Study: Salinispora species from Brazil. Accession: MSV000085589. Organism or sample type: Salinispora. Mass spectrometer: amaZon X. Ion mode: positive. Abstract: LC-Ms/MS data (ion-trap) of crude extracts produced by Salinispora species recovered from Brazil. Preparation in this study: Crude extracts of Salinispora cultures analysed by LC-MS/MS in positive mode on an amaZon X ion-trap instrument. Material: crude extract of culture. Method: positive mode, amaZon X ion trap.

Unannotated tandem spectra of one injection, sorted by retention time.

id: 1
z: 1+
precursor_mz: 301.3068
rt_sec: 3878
masses: [217.961,245.004,246.148,256.992,276.899,283.263,298.897]
heights: [49,100,44,45,29,37,29]

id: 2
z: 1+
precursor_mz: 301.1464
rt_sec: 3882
masses: [216.804,237.992,245.040,245.195,264.178,281.802,282.064,283.135,286.146,289.930]
heights: [40,50,100,21,17,16,6,4,11,17]

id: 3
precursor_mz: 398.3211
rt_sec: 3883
masses: [200.051,219.054,224.117,233.055,240.083,244.273,254.898,261.872,267.992,271.051,275.241,277.180,281.335,285.304,296.109,297.180,309.244,312.179,312.802,314.117,319.273,350.274,351.773,356.149,361.182,361.816,365.216,369.243,375.773,378.867,379.324,380.233,381.816,386.821,388.117,393.242]
heights: [17,17,15,16,26,17,16,16,28,72,14,32,19,15,42,36,23,14,19,22,17,25,24,32,28,23,42,35,21,17,100,60,15,13,20,24]

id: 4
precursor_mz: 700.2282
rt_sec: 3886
masses: [268.711,328.059,361.700,362.025,376.304,377.836,406.867,453.273,475.242,479.275,480.743,493.391,511.336,524.054,530.017,530.680,568.775,573.632,583.555,593.369,594.297,615.113,615.500,617.900,636.767,642.837,653.821,654.744,655.026,661.708,663.854,677.906,680.087,681.544,683.464,692.104]
heights: [39,53,28,26,31,36,27,30,34,42,29,42,32,26,79,27,26,58,27,26,39,36,51,27,66,81,100,30,32,70,44,31,41,47,36,33]

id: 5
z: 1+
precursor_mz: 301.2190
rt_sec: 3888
masses: [245.090,269.148,274.055,281.180,282.274,283.033,283.256,285.210,285.897,287.898]
heights: [100,32,36,60,38,80,30,49,21,61]

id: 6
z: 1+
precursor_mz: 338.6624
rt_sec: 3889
masses: [205.088,207.104,209.242,211.179,212.118,219.095,221.242,223.227,225.148,226.175,237.144,240.173,247.143,248.304,248.993,251.148,252.844,254.181,268.284,280.211,281.117,282.286,294.930,303.317,304.339,312.929,316.961,319.055,321.326]
heights: [4,12,7,1,5,4,6,6,3,2,6,10,8,3,2,1,5,10,2,3,3,11,3,100,2,2,3,4,89]

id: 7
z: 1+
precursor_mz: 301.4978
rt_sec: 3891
masses: [213.974,214.078,245.104,259.805,283.117,286.086]
heights: [53,7,100,59,36,61]

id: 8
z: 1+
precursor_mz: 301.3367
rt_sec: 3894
masses: [214.096,216.023,233.055,244.914,262.085,283.241,285.180]
heights: [100,22,35,91,26,20,39]

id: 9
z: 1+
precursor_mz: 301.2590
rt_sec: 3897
masses: [212.990,214.179,245.046,282.180,282.835,283.799,287.741]
heights: [9,41,100,38,12,5,32]

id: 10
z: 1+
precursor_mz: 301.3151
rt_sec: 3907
masses: [224.023,245.016,278.020,283.298,283.987,286.979,287.112,287.992]
heights: [36,83,18,7,8,100,12,89]

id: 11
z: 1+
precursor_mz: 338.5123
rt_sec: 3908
masses: [205.213,207.264,212.135,219.148,221.250,226.180,233.173,237.158,247.242,254.315,255.093,261.329,268.242,296.180,299.272,303.308,304.256,311.930,319.272,319.898,321.279,322.211,323.805,326.992]
heights: [5,4,7,3,4,5,12,2,2,3,3,2,3,2,1,100,13,2,2,1,90,1,2,2]

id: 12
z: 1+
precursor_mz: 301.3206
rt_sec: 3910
masses: [230.054,245.148,285.172,286.741,298.992]
heights: [55,55,11,100,30]

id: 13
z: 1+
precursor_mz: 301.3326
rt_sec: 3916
masses: [214.054,245.047,256.304,259.773,264.992,280.898,286.898]
heights: [38,86,37,62,100,71,22]

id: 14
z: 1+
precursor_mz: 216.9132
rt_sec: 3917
masses: [215.816]
heights: [100]

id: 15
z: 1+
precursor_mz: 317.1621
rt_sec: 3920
masses: [216.052,242.054,261.148,277.924,278.898,282.929,298.203,298.990,301.241,302.809,304.084,305.712]
heights: [5,7,50,28,9,25,18,3,9,38,2,100]

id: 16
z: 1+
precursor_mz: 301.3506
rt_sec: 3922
masses: [228.899,245.045,245.163,245.963,262.867,272.799,277.741,283.055,286.804,287.866]
heights: [51,100,6,66,69,2,20,26,30,13]

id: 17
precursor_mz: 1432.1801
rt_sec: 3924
masses: [890.271,1009.776,1058.491,1159.992,1185.141,1193.587,1221.026,1231.241,1246.211,1267.054,1300.898,1320.681,1367.169,1368.240,1376.992,1384.871,1393.084,1412.973,1432.196]
heights: [10,3,17,14,93,48,24,15,30,12,61,20,25,9,100,12,21,15,11]

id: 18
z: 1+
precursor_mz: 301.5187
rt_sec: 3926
masses: [209.991,230.180,239.116,245.000,245.137,262.836,287.710,287.935]
heights: [16,6,8,100,13,24,5,2]

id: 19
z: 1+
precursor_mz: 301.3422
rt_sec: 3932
masses: [245.004,255.117,273.042,284.086]
heights: [100,13,2,84]

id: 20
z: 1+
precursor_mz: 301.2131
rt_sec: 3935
masses: [215.991,230.118,245.018,255.148,282.148,285.302]
heights: [13,33,100,28,10,5]

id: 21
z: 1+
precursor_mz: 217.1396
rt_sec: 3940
masses: [202.799]
heights: [100]

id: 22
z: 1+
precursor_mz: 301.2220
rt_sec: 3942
masses: [220.928,225.210,230.117,245.048,258.273,277.017,282.233,283.242]
heights: [31,34,32,95,43,9,100,16]

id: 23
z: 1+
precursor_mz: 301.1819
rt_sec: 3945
masses: [240.211,244.985,282.055,283.054,285.057,285.282,286.991]
heights: [48,100,47,52,18,8,15]

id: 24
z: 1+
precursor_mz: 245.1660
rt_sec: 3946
masses: [212.055,213.086,216.985,226.146,229.887,234.991]
heights: [22,100,24,10,59,14]

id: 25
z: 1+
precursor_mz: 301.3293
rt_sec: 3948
masses: [241.086,244.987,259.867,263.022]
heights: [54,100,43,29]

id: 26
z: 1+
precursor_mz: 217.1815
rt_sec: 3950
masses: [200.835,203.023]
heights: [22,100]

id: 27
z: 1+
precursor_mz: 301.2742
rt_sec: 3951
masses: [244.984,245.176,256.180,284.148]
heights: [100,8,30,45]

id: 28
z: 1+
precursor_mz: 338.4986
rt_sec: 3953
masses: [205.241,207.182,210.058,210.202,212.125,219.215,222.085,226.178,232.745,233.193,238.211,240.066,247.180,254.123,256.148,268.233,275.242,281.115,282.264,290.022,296.367,303.310,314.866,315.745,315.918,316.890,319.774,321.295,321.940,322.254,326.961]
heights: [2,3,4,2,8,11,2,1,5,8,4,6,5,4,2,6,1,1,5,1,2,100,3,3,1,6,1,80,8,2,2]

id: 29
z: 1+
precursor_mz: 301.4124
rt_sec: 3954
masses: [245.028,281.180,283.242,284.116,285.304,287.023]
heights: [100,54,24,29,58,27]

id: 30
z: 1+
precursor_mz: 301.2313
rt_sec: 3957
masses: [214.273,230.148,245.077,257.990,283.086]
heights: [21,39,100,10,27]

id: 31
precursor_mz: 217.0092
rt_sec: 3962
masses: [201.952,202.987]
heights: [100,32]
